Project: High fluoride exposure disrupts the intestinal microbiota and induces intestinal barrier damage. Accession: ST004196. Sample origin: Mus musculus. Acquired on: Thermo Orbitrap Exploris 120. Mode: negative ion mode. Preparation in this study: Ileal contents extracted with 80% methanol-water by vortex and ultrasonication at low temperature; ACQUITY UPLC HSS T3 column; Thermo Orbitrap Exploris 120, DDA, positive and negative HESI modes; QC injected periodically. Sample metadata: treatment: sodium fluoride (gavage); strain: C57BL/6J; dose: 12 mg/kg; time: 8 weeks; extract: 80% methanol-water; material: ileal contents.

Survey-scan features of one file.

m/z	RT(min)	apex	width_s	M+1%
903.8457	0.52	5.0e5	2	-
854.8490	0.52	4.7e5	1	-
587.4046	0.52	4.6e5	2	-
716.3810	0.52	4.6e5	1	-
842.8600	0.52	4.5e5	2	-
789.8687	0.52	4.5e5	2	58
736.8683	0.52	4.4e5	2	-
815.8646	0.52	4.2e5	2	-
846.3578	0.52	4.2e5	1	129
845.3569	0.52	4.0e5	2	-
957.8412	0.52	3.9e5	1	-
740.3680	0.52	3.7e5	2	101
758.8737	0.52	3.6e5	3	-
814.8640	0.52	3.6e5	2	-
595.3935	0.52	3.5e5	2	-
601.4021	0.52	3.5e5	2	-
851.3485	0.52	3.4e5	1	-
759.8744	0.52	3.2e5	2	119
587.9051	0.52	2.8e6	3	-
730.8787	0.52	2.8e6	2	58
616.8984	0.52	2.6e6	2	64
276.9525	0.52	2.1e6	3	-
728.8787	0.52	1.6e6	2	-
701.8850	0.52	9.5e5	2	-
786.8687	0.52	9.4e5	2	65
843.8599	0.52	8.0e5	2	-
816.8634	0.52	7.4e5	2	53
958.8387	0.52	6.3e5	2	77
780.8592	0.52	6.0e5	2	102
644.8943	0.52	5.9e5	1	73
616.3985	0.52	5.9e5	2	-
831.3609	0.52	5.4e5	1	86
589.4035	0.52	5.4e5	2	55
545.4115	0.52	5.2e5	1	-
659.3910	0.52	5.1e5	1	-
540.8980	0.52	5.0e5	2	-
772.8709	0.52	4.5e5	2	133
666.8803	0.52	4.4e5	2	130
861.3352	0.52	4.4e5	2	157
601.9014	0.52	4.2e5	2	112
617.3994	0.52	4.1e5	1	-
830.3611	0.52	3.8e5	3	85
930.8424	0.52	3.8e5	2	78
506.8696	0.52	3.8e5	3	50
956.8335	0.52	3.7e5	1	-
360.9412	0.52	3.6e5	2	-
946.8285	0.52	3.6e5	2	-
623.3880	0.52	3.3e5	2	-
130.9833	0.53	2.2e6	4	15
746.8552	0.53	1.9e6	2	49
630.8760	0.53	1.7e6	2	-
631.8769	0.53	1.6e6	2	-
603.8812	0.53	1.5e6	3	-
745.8563	0.53	1.4e6	2	53
672.8890	0.53	1.3e6	2	85
860.8355	0.53	1.0e6	2	69
802.8464	0.53	9.4e5	2	62
737.8680	0.53	8.7e5	2	138
680.3781	0.53	8.3e5	2	134
246.9608	0.53	7.7e5	3	-
609.8904	0.53	7.5e5	1	58
859.8369	0.53	7.5e5	2	65
672.3894	0.53	6.5e5	2	-
851.8501	0.53	6.3e5	2	126
747.3556	0.53	6.0e5	2	-
679.8774	0.53	5.8e5	2	-
975.8160	0.53	5.8e5	2	74
703.8842	0.53	5.7e5	2	-
832.8407	0.53	5.5e5	2	75
610.8898	0.53	5.5e5	2	63
909.8370	0.53	5.4e5	2	92
623.8875	0.53	5.3e5	2	94
794.3589	0.53	5.1e5	1	140
618.8569	0.53	5.1e5	3	-
595.8926	0.53	5.0e5	2	94
725.3674	0.53	5.0e5	2	53
723.8697	0.53	4.9e5	2	84
895.8391	0.53	4.6e5	1	57
717.3823	0.53	4.5e5	1	-
552.4010	0.53	4.5e5	2	106
265.9278	0.53	4.3e5	4	-
917.8267	0.53	4.3e5	1	122
858.8350	0.53	4.2e5	2	-
967.3276	0.53	4.2e5	2	97
671.8891	0.53	4.2e5	2	-
541.8993	0.53	4.1e5	3	-
647.8547	0.53	4.0e5	3	-
965.8278	0.53	4.0e5	1	94
646.8925	0.53	4.0e5	1	-
837.8502	0.53	3.9e5	2	132
953.3301	0.53	3.9e5	1	104
802.3481	0.53	3.9e5	1	-
648.8513	0.53	3.9e5	2	-
652.8824	0.53	3.8e5	1	75
619.8574	0.53	3.7e5	3	-
676.3666	0.53	3.6e5	1	-
551.9003	0.53	3.4e5	2	-
904.3364	0.53	3.4e5	2	95
603.4021	0.53	3.3e5	2	-
961.8233	0.53	3.2e5	2	-
900.8466	0.53	3.2e5	2	91
666.3798	0.53	3.2e5	2	-
719.8604	0.53	3.2e5	2	-
604.8795	0.53	2.2e6	2	39
602.8799	0.53	2.0e6	3	-
744.8559	0.53	1.4e6	2	-
632.8748	0.53	1.3e6	3	56
488.9012	0.53	9.1e5	2	-
688.8647	0.53	8.9e5	2	62
689.8664	0.53	8.4e5	2	77
358.9433	0.53	7.9e5	3	-
406.9090	0.53	6.9e5	3	25
760.8334	0.53	5.7e5	2	73
737.3690	0.53	5.6e5	2	-
620.8546	0.53	5.3e5	3	-
688.3664	0.53	5.2e5	2	-
717.8595	0.53	5.2e5	2	-
489.9024	0.53	5.1e5	2	-
745.3563	0.53	4.8e5	2	-
754.8438	0.53	4.6e5	2	-
790.3455	0.53	4.6e5	2	-
618.3771	0.53	4.4e5	2	-
973.8153	0.53	4.1e5	2	95
609.3913	0.53	3.9e5	2	-
266.9240	0.53	3.8e5	4	-
716.8608	0.53	3.4e5	2	-
418.8908	0.54	2.8e6	3	23
532.8730	0.54	2.3e6	3	39
520.8919	0.54	8.4e5	2	-
245.9644	0.54	6.4e5	3	-
804.8462	0.54	6.0e5	2	59
646.8534	0.54	5.1e5	2	-
392.8870	0.54	4.6e5	3	-
548.8477	0.54	4.4e5	3	-
574.8864	0.54	4.0e5	2	-
291.9460	0.54	4.0e5	3	-
490.8983	0.54	3.9e5	1	-
697.3552	0.54	3.3e5	1	-
601.0182	0.54	2.4e6	1	62
503.0158	0.54	2.4e6	1	33
616.9960	0.54	1.8e6	1	48
730.9755	0.54	9.0e5	1	-
714.9983	0.54	7.4e5	1	-
716.9973	0.54	6.6e5	1	-
146.9608	0.54	5.9e5	4	-
518.9928	0.54	5.2e5	1	-
278.9068	0.54	4.7e5	3	-
292.9288	0.54	4.4e5	2	-
434.8661	0.54	3.6e5	4	-
178.9486	0.54	3.3e5	3	-
303.9114	0.54	3.3e5	3	-
585.8839	0.55	4.0e5	1	-
522.9130	0.55	2.7e6	1	-
441.0454	0.55	2.5e6	1	-
524.9115	0.55	1.3e6	1	-
457.0226	0.55	1.2e6	1	-
382.0219	0.55	1.2e6	1	-
426.9310	0.55	1.1e6	1	-
222.0368	0.55	1.1e6	1	-
287.0842	0.55	9.8e5	1	-
486.8798	0.55	9.3e5	1	-
268.0418	0.55	9.3e5	2	-
275.0554	0.55	6.1e5	1	-
684.9823	0.55	5.1e5	1	-
450.0091	0.55	4.8e5	1	-
736.9914	0.55	3.7e5	1	-
509.0330	0.55	2.3e6	1	42
538.8897	0.55	1.9e6	1	-
606.8768	0.55	1.6e6	1	-
336.0290	0.55	1.6e6	2	-
590.9005	0.55	1.5e6	1	-
577.0203	0.55	1.3e6	1	49
591.9022	0.55	1.0e6	1	-
658.8882	0.55	8.6e5	1	-
691.0003	0.55	8.2e5	1	-
592.8989	0.55	7.5e5	1	-
343.0420	0.55	7.0e5	1	-
291.0275	0.55	3.7e5	1	-
284.0191	0.55	3.5e5	1	-
492.8966	0.56	2.6e6	1	23
612.8948	0.56	2.4e6	1	34
395.0524	0.56	2.4e6	1	20
560.8839	0.56	2.4e6	1	27
531.0274	0.56	2.1e6	1	28
628.8708	0.56	1.8e6	1	-
355.0710	0.56	1.0e6	2	-
645.0076	0.56	9.9e5	1	-
576.8590	0.56	9.2e5	1	-
508.8717	0.56	8.7e5	1	-
592.9961	0.56	8.6e5	1	-
423.0586	0.56	8.5e5	2	-
411.0286	0.56	7.9e5	1	-
748.8695	0.56	7.5e5	1	-
712.9944	0.56	7.2e5	1	-
404.0166	0.56	6.8e5	2	-
358.0106	0.56	5.7e5	2	-
774.9633	0.56	5.0e5	1	-
290.0235	0.56	4.7e5	1	-
675.8665	0.56	4.0e5	2	-
676.8616	0.56	3.9e5	2	-
